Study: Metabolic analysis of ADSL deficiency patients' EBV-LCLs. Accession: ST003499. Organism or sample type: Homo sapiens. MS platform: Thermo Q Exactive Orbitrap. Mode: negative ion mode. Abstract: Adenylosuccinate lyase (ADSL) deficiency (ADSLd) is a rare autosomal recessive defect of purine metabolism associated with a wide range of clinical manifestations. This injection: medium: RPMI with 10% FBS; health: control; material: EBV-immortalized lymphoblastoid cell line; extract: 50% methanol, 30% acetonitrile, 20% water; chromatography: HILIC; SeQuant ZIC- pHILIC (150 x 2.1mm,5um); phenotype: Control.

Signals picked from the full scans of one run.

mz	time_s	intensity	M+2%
138.020	437	9.5e5	-
94.981	441	8.2e6	-
180.067	441	5.3e6	-
93.035	441	3.8e6	-
120.067	444	1.2e6	-
166.054	446	3.2e6	-
135.030	451	3.5e6	-
91.022	452	1.8e6	-
94.981	456	8.7e6	-
87.045	456	1.5e6	-
167.021	456	1.3e6	-
157.037	457	9.1e5	-
172.958	462	3.2e6	-
167.021	462	1.5e6	-
166.054	465	3.3e6	-
135.030	466	1.6e6	-
94.981	468	8.7e6	-
165.040	468	2.2e6	-
87.045	468	1.5e6	-
94.981	471	8.8e6	-
166.054	472	3.5e6	-
91.022	472	1.8e6	-
96.970	473	1.0e6	-
87.045	479	1.4e6	-
164.039	484	1.8e6	-
87.045	484	1.3e6	-
102.056	485	1.4e6	-
217.049	485	9.1e5	32
181.072	486	6.2e6	-
91.022	486	1.8e6	-
93.035	487	3.7e6	-
166.054	489	3.5e6	-
94.981	494	8.5e6	-
87.045	494	1.4e6	-
245.043	496	4.9e6	2
166.054	501	3.7e6	-
94.981	504	8.9e6	-
87.045	506	1.5e6	-
172.958	509	3.5e6	-
94.981	510	9.1e6	-
